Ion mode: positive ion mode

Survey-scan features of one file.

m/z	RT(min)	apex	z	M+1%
232.927	0.05	8.2e3	-	-
230.893	0.07	4.2e3	-	-
274.968	0.09	5.4e3	-	-
231.907	0.09	4.5e3	-	-
291.964	0.10	4.2e3	-	-
232.930	0.11	8.0e3	-	-
218.154	0.14	1.3e4	-	-
255.000	0.14	5.1e3	-	-
291.964	0.16	4.0e3	-	-
274.968	0.17	5.7e3	-	-
230.889	0.19	4.0e3	-	-
220.169	0.21	3.8e3	-	-
289.929	0.26	1.2e4	-	-
98.961	0.26	6.3e3	-	-
271.920	0.26	5.2e3	-	-
291.968	0.26	4.0e3	-	-
271.916	0.27	5.3e3	-	-
230.889	0.27	4.4e3	-	-
255.003	0.28	4.4e3	-	-
289.491	0.29	8.1e3	-	-
203.223	0.29	6.8e3	1	12
146.165	0.29	1.5e4	-	-
129.138	0.29	1.2e4	1	9
246.794	0.29	1.1e4	-	-
112.111	0.29	9.8e3	1	9
313.171	0.29	6.1e3	3	52
388.656	0.29	4.9e3	2	47
245.237	0.30	9.9e3	-	-
275.987	0.30	7.5e3	-	-
319.159	0.30	4.5e3	2	32
199.613	0.30	1.2e4	-	-
303.039	0.30	1.0e4	-	-
302.039	0.30	9.4e3	-	-
202.632	0.30	8.6e3	-	-
244.168	0.30	7.5e3	-	-
100.548	0.30	7.5e3	-	-
206.619	0.30	6.6e3	-	-
210.136	0.30	5.8e3	-	-
186.037	0.30	5.3e3	-	-
126.998	0.30	4.2e3	-	-
177.572	0.30	4.1e3	-	-
380.667	0.30	3.8e3	2	50
318.030	0.30	3.5e3	-	-
146.031	0.31	2.2e4	-	-
151.036	0.31	1.7e4	-	-
239.969	0.31	1.6e4	-	-
82.014	0.31	1.5e4	-	-
95.059	0.31	1.5e4	-	-
178.121	0.31	1.4e4	2	19
262.010	0.31	1.4e4	-	-
198.941	0.31	1.3e4	-	-
124.041	0.31	1.1e4	-	-
171.101	0.31	1.0e4	2	19
125.037	0.31	1.0e4	-	-
126.102	0.31	1.0e4	-	-
186.635	0.31	6.9e3	-	-
281.666	0.31	6.7e3	-	-
341.103	0.31	5.9e3	-	-
216.953	0.31	5.7e3	-	-
323.094	0.31	4.2e3	-	-
168.566	0.31	4.1e3	-	-
164.068	0.31	3.9e3	-	-
109.077	0.31	1.4e4	-	-
372.263	0.31	1.1e4	1	18
342.105	0.31	9.2e3	-	-
258.143	0.31	5.5e3	-	-
276.157	0.31	5.0e3	-	-
270.471	0.31	4.5e3	-	-
291.168	0.31	4.0e3	-	-
404.256	0.31	3.9e3	-	-
188.177	0.32	1.6e4	-	-
432.202	0.32	8.6e3	-	-
325.163	0.32	6.6e3	-	-
309.168	0.32	5.1e3	-	-
236.073	0.32	2.4e4	-	-
420.972	0.32	2.2e4	-	-
489.122	0.32	2.1e4	-	-
169.096	0.32	2.0e4	1	11
375.142	0.32	1.5e4	-	-
540.973	0.32	1.4e4	-	-
288.923	0.32	1.4e4	-	-
321.037	0.32	1.2e4	-	-
337.011	0.32	1.1e4	-	-
472.983	0.32	1.0e4	-	-
437.107	0.32	7.5e3	-	-
503.241	0.32	4.7e3	-	-
225.026	0.33	2.4e4	-	-
304.897	0.33	2.3e4	-	-
200.042	0.33	1.8e4	-	-
189.161	0.33	1.7e4	-	-
291.014	0.33	1.7e4	-	-
361.002	0.33	1.6e4	-	-
663.069	0.33	1.5e4	-	-
336.845	0.33	1.4e4	-	-
630.954	0.33	1.4e4	-	-
426.993	0.33	1.2e4	-	-
158.965	0.33	1.2e4	-	-
580.939	0.33	8.9e3	-	-
411.018	0.33	8.3e3	-	-
456.848	0.33	8.0e3	-	-
440.872	0.33	7.8e3	-	-
178.058	0.33	7.3e3	-	-
475.078	0.33	7.2e3	-	-
471.135	0.33	7.0e3	-	-
614.981	0.33	6.3e3	-	-
322.871	0.33	5.3e3	-	-
496.978	0.33	4.0e3	-	-
403.147	0.33	3.8e3	-	-
540.812	0.33	3.7e3	-	-
290.850	0.33	2.4e4	-	-
630.790	0.33	2.4e4	-	-
446.891	0.33	2.4e4	-	-
614.818	0.33	2.4e4	-	-
530.854	0.33	2.2e4	-	-
378.903	0.33	2.2e4	-	-
342.863	0.33	2.0e4	-	-
510.789	0.33	1.9e4	-	-
371.035	0.33	1.8e4	-	-
480.840	0.33	1.7e4	-	-
698.777	0.33	1.7e4	-	-
496.813	0.33	1.6e4	-	-
598.843	0.33	1.6e4	-	-
326.890	0.33	1.5e4	-	-
766.767	0.33	1.4e4	-	-
646.764	0.33	1.3e4	-	-
106.950	0.33	9.9e3	-	-
367.965	0.33	9.4e3	-	-
666.832	0.33	9.1e3	-	-
590.973	0.33	8.7e3	-	-
376.976	0.33	8.1e3	-	-
319.020	0.33	6.2e3	-	-
596.917	0.33	6.0e3	-	-
487.111	0.33	5.6e3	-	-
355.059	0.33	5.0e3	-	-
571.931	0.33	4.6e3	-	-
233.987	0.33	4.5e3	-	-
197.101	0.34	1.2e4	-	-
179.092	0.34	8.1e3	-	-
213.076	0.34	2.3e4	-	-
196.878	0.34	2.0e4	-	-
193.000	0.34	1.5e4	-	-
212.853	0.34	1.3e4	-	-
203.933	0.34	9.6e3	-	-
291.977	0.34	8.0e3	-	-
364.908	0.35	1.5e4	-	-
180.904	0.35	1.2e4	-	-
398.034	0.35	3.5e3	-	-
185.960	0.35	2.1e4	-	-
432.226	0.35	1.6e4	-	-
358.189	0.35	1.2e4	-	-
369.029	0.35	1.1e4	-	-
353.055	0.35	9.4e3	-	-
169.059	0.35	8.4e3	-	-
290.149	0.35	8.0e3	-	-
189.135	0.35	7.3e3	-	-
254.017	0.35	7.2e3	-	-
157.108	0.35	6.5e3	-	-
192.025	0.35	5.7e3	-	-
151.048	0.35	5.1e3	-	-
350.933	0.35	4.9e3	-	-
399.147	0.35	4.8e3	-	-
162.956	0.35	4.6e3	-	-
599.918	0.35	3.8e3	-	-
348.936	0.36	2.2e4	-	-
137.071	0.36	1.8e4	-	-
417.249	0.36	1.8e4	1	22
479.959	0.36	1.5e4	-	-
304.163	0.36	1.4e4	-	-
495.934	0.36	1.4e4	1	18
346.211	0.36	1.1e4	-	-
305.920	0.36	1.1e4	-	-
331.200	0.36	7.3e3	-	-
452.920	0.36	7.1e3	-	-
124.999	0.36	6.9e3	-	-
320.978	0.36	6.7e3	-	-
321.895	0.36	6.7e3	-	-
391.199	0.36	6.0e3	-	-
473.312	0.36	5.5e3	-	-
463.985	0.36	5.3e3	-	-
332.198	0.36	5.0e3	-	-
442.007	0.36	4.8e3	-	-
441.853	0.36	4.2e3	-	-
516.030	0.36	3.9e3	-	-
483.950	0.36	3.8e3	-	-
204.997	0.36	3.7e3	-	-
425.879	0.36	3.7e3	-	-
381.082	0.36	2.3e4	1	16
283.020	0.36	2.1e4	-	-
126.022	0.36	1.9e4	-	-
511.102	0.36	1.9e4	1	17
84.044	0.36	1.8e4	-	-
147.077	0.36	1.1e4	-	-
298.995	0.36	1.1e4	-	-
527.077	0.36	9.9e3	-	-
276.157	0.36	7.7e3	-	-
102.055	0.36	7.2e3	-	-
306.063	0.36	6.4e3	-	-
560.141	0.36	6.0e3	-	-
221.187	0.36	5.7e3	-	-
576.112	0.36	5.2e3	-	-
322.039	0.36	4.5e3	-	-
445.990	0.36	4.1e3	-	-
305.002	0.36	4.0e3	-	-
598.094	0.36	3.6e3	-	-
284.081	0.37	1.8e4	-	-
344.088	0.37	1.2e4	-	-
324.048	0.37	8.5e3	-	-
538.159	0.37	8.1e3	-	-
241.032	0.37	6.6e3	-	-
730.246	0.37	5.9e3	-	-
257.007	0.37	5.8e3	-	-
340.023	0.37	5.7e3	-	-
171.150	0.37	1.6e4	-	-
204.153	0.37	1.3e4	-	-
129.066	0.37	1.3e4	-	-
114.066	0.37	1.1e4	-	-
292.108	0.37	1.0e4	-	-
300.058	0.37	4.9e3	-	-
298.055	0.38	1.7e4	-	-
487.034	0.38	1.2e4	-	-
332.097	0.38	9.0e3	-	-
471.063	0.38	8.0e3	-	-
332.990	0.38	5.7e3	-	-
568.191	0.38	5.3e3	-	-
308.092	0.38	5.1e3	-	-
138.055	0.38	4.4e3	-	-
503.009	0.38	4.4e3	-	-
584.163	0.38	4.3e3	-	-
102.091	0.38	1.1e4	-	-
369.252	0.38	8.6e3	-	-
274.097	0.38	7.2e3	-	-
228.978	0.38	6.0e3	-	-
422.110	0.38	4.5e3	-	-
403.089	0.38	3.6e3	-	-
363.190	0.39	2.2e4	-	-
186.108	0.39	2.1e4	-	-
343.211	0.39	2.0e4	-	-
416.250	0.39	1.7e4	-	-
517.268	0.39	1.6e4	1	39
547.297	0.39	1.3e4	-	-
851.273	0.39	1.1e4	1	32
347.229	0.39	1.0e4	-	-
429.261	0.39	9.6e3	-	-
402.238	0.39	9.6e3	-	-
273.657	0.39	9.2e3	-	-
375.227	0.39	8.9e3	1	29
276.120	0.39	8.1e3	-	-
329.196	0.39	7.6e3	-	-
504.282	0.39	7.5e3	-	-
247.202	0.39	6.6e3	-	-
359.205	0.39	5.8e3	-	-
484.293	0.39	4.6e3	-	-
716.400	0.39	4.2e3	-	-
858.479	0.39	4.1e3	-	-
400.235	0.39	4.0e3	-	-
460.254	0.39	3.8e3	-	-
541.303	0.40	2.2e4	-	-
386.241	0.40	1.9e4	-	-
542.371	0.40	1.8e4	1	29
418.269	0.40	1.8e4	-	-
483.296	0.40	1.7e4	-	-
346.042	0.40	1.3e4	-	-
112.050	0.40	1.3e4	-	-
430.244	0.40	1.2e4	-	-
272.173	0.40	1.2e4	-	-
362.016	0.40	1.1e4	-	-
324.059	0.40	1.1e4	-	-
263.018	0.40	1.1e4	-	-
277.103	0.40	1.0e4	-	-
432.249	0.40	1.0e4	-	-
136.062	0.40	9.0e3	-	-
373.222	0.40	8.8e3	-	-
315.204	0.40	8.1e3	-	-
187.110	0.40	7.9e3	-	-
530.305	0.40	7.9e3	1	44
402.245	0.40	7.8e3	-	-
327.070	0.40	7.6e3	-	-
246.183	0.40	7.3e3	-	-
428.292	0.40	7.1e3	-	-
429.741	0.40	6.8e3	-	-
473.278	0.40	6.5e3	-	-
303.207	0.40	6.2e3	-	-
514.305	0.40	6.0e3	1	48
627.388	0.40	6.0e3	1	37
527.288	0.40	6.0e3	-	-
268.053	0.40	5.8e3	-	-
616.349	0.40	5.8e3	-	-
358.704	0.40	5.8e3	-	-
390.237	0.40	5.3e3	-	-
305.149	0.40	5.2e3	-	-
487.289	0.40	5.1e3	-	-
403.237	0.40	4.8e3	-	-
238.039	0.40	4.7e3	-	-
545.310	0.40	4.1e3	-	-
248.162	0.40	4.0e3	-	-
773.441	0.40	3.9e3	-	-
123.054	0.40	3.9e3	-	-
286.155	0.40	3.8e3	-	-
446.265	0.40	3.5e3	-	-
405.211	0.40	2.1e4	-	-
172.133	0.40	7.3e3	-	-
139.051	0.40	6.7e3	-	-
192.160	0.40	6.4e3	-	-
441.113	0.40	4.4e3	-	-
166.086	0.40	4.2e3	-	-
353.094	0.40	3.7e3	2	32
176.123	0.41	8.8e3	-	-
193.931	0.41	6.5e3	-	-
147.113	0.41	5.7e3	-	-
207.986	0.41	3.6e3	-	-
161.982	0.42	5.8e3	-	-
254.011	0.42	4.9e3	-	-
161.979	0.43	5.7e3	-	-
204.997	0.43	8.8e3	-	-
292.200	0.43	4.9e3	-	-
136.932	0.44	1.7e4	-	-
265.023	0.44	7.0e3	-	-
218.154	0.44	4.8e3	1	14
236.073	0.44	1.2e4	-	-
179.991	0.44	3.9e3	-	-
223.965	0.45	3.9e3	-	-
218.983	0.45	9.2e3	-	-
270.955	0.46	5.2e3	-	-
195.969	0.46	2.1e4	-	-
232.013	0.47	7.3e3	-	-
236.995	0.47	4.0e3	-	-
172.976	0.48	3.7e3	-	-
308.093	0.48	5.0e3	-	-
123.040	0.49	5.9e3	-	-
139.018	0.50	6.2e3	-	-
156.042	0.51	5.9e3	-	-
188.128	0.51	4.9e3	-	-
146.028	0.51	4.7e3	-	-
110.009	0.52	1.1e4	-	-
159.969	0.52	9.1e3	-	-
160.986	0.52	4.4e3	-	-
141.001	0.52	1.5e4	-	-
88.023	0.52	1.0e4	-	-
202.039	0.53	1.4e4	-	-
160.134	0.53	8.6e3	1	10
277.103	0.53	4.9e3	-	-
258.946	0.53	4.7e3	-	-
273.653	0.53	6.1e3	-	-
189.125	0.54	1.2e4	-	-
274.188	0.54	6.2e3	-	-
196.986	0.54	6.0e3	-	-
211.107	0.54	5.7e3	-	-
386.240	0.54	4.2e3	-	-
434.115	0.54	4.1e3	-	-
112.050	0.54	2.2e4	-	-
186.112	0.54	1.4e4	-	-
346.039	0.54	1.1e4	-	-
327.067	0.54	9.9e3	-	-
368.988	0.54	5.0e3	-	-
304.160	0.54	4.3e3	-	-
358.700	0.54	4.0e3	-	-
272.169	0.54	3.8e3	-	-
262.130	0.55	1.5e4	-	-
324.057	0.55	1.3e4	-	-
362.009	0.55	6.4e3	-	-
192.159	0.55	4.7e3	-	-
170.012	0.55	1.8e4	-	-
110.012	0.55	1.7e4	-	-
226.961	0.55	1.6e4	-	-
152.003	0.55	1.5e4	1	7
201.006	0.55	1.5e4	-	-
110.975	0.55	1.1e4	-	-
309.049	0.55	1.1e4	-	-
136.023	0.55	9.8e3	-	-
206.033	0.55	7.4e3	-	-
119.020	0.55	6.9e3	-	-
154.035	0.55	5.5e3	-	-
173.011	0.55	4.6e3	-	-
405.201	0.55	4.5e3	-	-
252.988	0.55	4.2e3	-	-
320.982	0.55	3.6e3	-	-
113.964	0.56	2.1e4	1	6
237.027	0.56	2.1e4	-	-
346.997	0.56	1.5e4	-	-
234.028	0.56	1.0e4	-	-
290.135	0.56	6.8e3	-	-
393.001	0.56	6.5e3	-	-
297.014	0.56	4.9e3	-	-
365.007	0.56	4.1e3	-	-
172.044	0.56	3.6e3	-	-
302.970	0.56	8.8e3	-	-
145.049	0.56	8.7e3	-	-
441.110	0.56	7.6e3	-	-
204.380	0.56	6.2e3	-	-
167.510	0.56	5.3e3	-	-
418.265	0.56	5.1e3	1	20
158.505	0.56	4.8e3	-	-
229.046	0.56	3.6e3	-	-
285.981	0.57	5.7e3	-	-
337.056	0.57	7.9e3	-	-
96.044	0.57	3.9e3	-	-
461.271	0.58	4.7e3	1	28
87.027	0.58	4.0e3	-	-
439.013	0.58	3.6e3	-	-
340.015	0.59	3.8e3	-	-
